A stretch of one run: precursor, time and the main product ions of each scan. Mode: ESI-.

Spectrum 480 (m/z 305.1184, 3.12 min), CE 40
58.0723  213, 154.8235  195, 217.1577  349, 217.1839  999, 277.7607  231

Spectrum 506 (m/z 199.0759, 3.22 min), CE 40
51.2900  60, 54.1694  60, 60.7433  60, 69.2536  65, 93.0335  999, 100.5648  80, 107.0387  71, 199.0759  908

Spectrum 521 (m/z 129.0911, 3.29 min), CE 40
56.5692  380, 80.1365  386, 88.4400  426, 94.0546  360, 129.0910  999

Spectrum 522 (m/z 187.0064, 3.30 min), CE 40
56.5677  99, 77.4670  110, 78.2941  117, 79.9563  310, 107.0489  999, 115.4428  106, 187.0075  543

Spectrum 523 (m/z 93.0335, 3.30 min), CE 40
57.6152  137, 62.0807  158, 63.4392  147, 68.0662  152, 93.0335  999

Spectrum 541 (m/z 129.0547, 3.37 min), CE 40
89.7660  413, 101.0212  356, 129.0548  999

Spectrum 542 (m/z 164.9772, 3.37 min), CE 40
62.9629  51, 73.0299  22, 78.9579  999, 121.0283  35, 130.9887  45, 157.1271  24, 164.9773  359

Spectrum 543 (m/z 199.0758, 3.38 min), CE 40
77.9232  150, 93.0335  999, 94.0369  924, 157.1317  251

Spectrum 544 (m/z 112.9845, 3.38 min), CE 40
68.9946  999, 112.9842  34

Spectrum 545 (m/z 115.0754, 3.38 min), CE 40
56.5664  351, 69.2468  372, 71.7737  366, 115.0754  999

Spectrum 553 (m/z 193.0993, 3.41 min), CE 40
53.9432  182, 78.9579  532, 173.9034  201, 193.0996  999

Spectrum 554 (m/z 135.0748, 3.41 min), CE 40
52.4957  768, 57.3594  762, 64.1106  746, 74.7570  716, 88.3911  999, 115.5518  748, 118.3086  774, 130.4315  790

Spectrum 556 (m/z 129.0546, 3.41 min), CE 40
67.9788  999, 94.7486  869, 116.4612  792, 116.7268  899

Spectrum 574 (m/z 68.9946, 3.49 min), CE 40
51.7965  73, 65.0797  62, 66.0409  69, 68.9946  999

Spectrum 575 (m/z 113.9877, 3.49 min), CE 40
68.9946  999, 69.1171  44, 69.9979  886, 100.4227  37

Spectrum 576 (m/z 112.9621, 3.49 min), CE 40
68.9946  999

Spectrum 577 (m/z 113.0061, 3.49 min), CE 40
68.9946  999

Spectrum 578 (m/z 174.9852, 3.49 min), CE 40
51.2533  805, 78.2970  897, 86.9482  844, 88.3893  999, 97.4909  804, 116.7288  737, 127.3551  892, 150.5114  864, 157.1277  930

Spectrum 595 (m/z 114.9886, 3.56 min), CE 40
55.1124  86, 68.9946  999, 80.5242  85, 94.7377  92

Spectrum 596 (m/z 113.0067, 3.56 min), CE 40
68.9946  999, 103.3574  25

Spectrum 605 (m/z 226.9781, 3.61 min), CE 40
54.3426  215, 92.1339  216, 95.4810  200, 133.8856  295, 187.0044  208, 205.4993  207, 218.8990  999

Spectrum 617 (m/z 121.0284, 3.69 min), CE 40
78.9294  36, 79.0423  35, 108.0205  58, 121.0285  999

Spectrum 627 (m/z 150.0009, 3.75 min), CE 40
64.0490  12, 67.5981  12, 67.9406  11, 96.4262  13, 143.7671  13, 150.0010  999

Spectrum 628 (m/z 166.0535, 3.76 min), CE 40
65.9301  107, 68.9851  91, 69.0247  112, 79.9562  688, 81.1159  108, 133.8868  107, 166.0536  999

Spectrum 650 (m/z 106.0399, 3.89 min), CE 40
51.3082  47, 62.6782  42, 64.0182  187, 65.0134  192, 66.3619  37, 69.8354  45, 76.4440  41, 101.8440  41, 106.0399  999

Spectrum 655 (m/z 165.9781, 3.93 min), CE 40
57.9745  133, 63.9435  9, 79.9563  34, 102.0342  19, 134.0059  194, 144.8681  11, 165.9781  999

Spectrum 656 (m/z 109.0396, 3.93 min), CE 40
67.0290  999, 70.0380  135, 85.1012  146, 109.0393  242

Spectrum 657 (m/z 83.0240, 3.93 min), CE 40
51.3095  277, 56.2154  239, 64.2900  239, 83.0239  999

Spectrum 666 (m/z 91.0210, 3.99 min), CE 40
50.0025  33, 59.9661  192, 74.9896  999, 75.9609  106, 76.9688  28, 80.0481  22, 91.0211  92

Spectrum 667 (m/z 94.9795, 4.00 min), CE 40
52.3678  28, 76.9689  999, 90.6636  31, 94.9796  429

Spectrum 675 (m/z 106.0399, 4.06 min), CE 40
65.0133  999, 66.0087  113, 66.9666  39, 71.0232  36, 88.9526  36

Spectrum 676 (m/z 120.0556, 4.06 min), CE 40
61.7693  358, 91.4340  438, 104.0742  379, 120.0555  999

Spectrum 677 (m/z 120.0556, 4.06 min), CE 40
50.1983  999, 80.6959  902

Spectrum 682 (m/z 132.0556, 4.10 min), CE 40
67.0288  597, 85.8822  382, 91.0289  890, 103.0698  349, 132.0554  999

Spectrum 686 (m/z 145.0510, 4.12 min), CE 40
89.8702  500, 101.9985  467, 110.9815  469, 118.0396  999, 130.0790  462

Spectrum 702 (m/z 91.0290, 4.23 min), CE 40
50.0024  155, 59.9661  173, 74.9896  999, 75.9610  80, 91.0292  168

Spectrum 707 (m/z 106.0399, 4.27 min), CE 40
58.1777  22, 65.0133  999, 66.0087  100, 74.2062  22

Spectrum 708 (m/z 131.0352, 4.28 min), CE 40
65.0133  320, 85.0176  153, 89.0133  507, 131.0351  999

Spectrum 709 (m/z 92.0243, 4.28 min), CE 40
52.8435  221, 54.5157  240, 60.0997  244, 65.0134  999, 73.1535  225

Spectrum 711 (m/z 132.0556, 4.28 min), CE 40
50.9870  859, 65.0133  999, 98.8858  953, 109.8742  857

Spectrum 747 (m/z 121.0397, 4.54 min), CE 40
57.0408  736, 62.8849  778, 63.9298  832, 70.0398  911, 71.1038  997, 76.9007  977, 86.8629  845, 93.0155  943, 107.1300  946, 112.0971  999, 113.8891  953

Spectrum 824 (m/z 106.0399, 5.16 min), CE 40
58.4835  27, 58.4879  26, 64.0180  183, 65.0133  213, 78.2921  30, 100.5656  30, 100.7527  27, 101.4185  28, 106.0399  999

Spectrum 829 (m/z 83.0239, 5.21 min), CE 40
56.8321  273, 60.2740  255, 61.3042  283, 62.8137  226, 66.5800  250, 67.0174  360, 68.9335  251, 83.0240  999

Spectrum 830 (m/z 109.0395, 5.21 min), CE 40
59.9987  165, 67.0289  999, 82.0288  222, 109.0396  293

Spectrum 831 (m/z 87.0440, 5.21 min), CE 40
54.5090  762, 56.2934  760, 58.7187  999, 60.1455  836, 72.9000  958

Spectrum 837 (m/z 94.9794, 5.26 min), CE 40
76.9688  999, 78.0563  27, 87.0495  25, 94.9795  482

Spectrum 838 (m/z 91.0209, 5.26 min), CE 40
50.0025  131, 59.9663  218, 74.9895  999, 75.9609  132, 77.0638  82, 91.0211  135

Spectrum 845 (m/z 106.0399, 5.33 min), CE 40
52.5558  33, 54.0878  29, 65.0133  999, 66.0087  114, 67.1788  30

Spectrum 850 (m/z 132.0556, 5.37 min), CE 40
64.0182  316, 67.0290  649, 91.0290  999, 132.0558  651

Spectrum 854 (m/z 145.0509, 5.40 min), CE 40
55.1062  245, 58.1885  270, 100.4540  241, 100.5646  313, 118.0395  999

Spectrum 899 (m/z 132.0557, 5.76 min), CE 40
52.0881  273, 64.2851  265, 83.0102  283, 107.0354  999, 116.4385  268, 128.2542  266

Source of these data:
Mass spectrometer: Thermo Q Exactive Orbitrap
Preparation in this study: DMEM plus 10% FBS, with or without 0.2 mM hydrogen peroxide for 30 min, frozen, extracted with methanol plus amino acid internal standards, dried, reconstituted. ZIC-pHILIC column, Q Exactive Orbitrap.
Material: DMEM with 10% fetal bovine serum
Run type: medium control
Sample: group: DON; chromatography: HILIC; SeQuant ZIC-pHILIC 5um polymer, 150x2.1mm
Title: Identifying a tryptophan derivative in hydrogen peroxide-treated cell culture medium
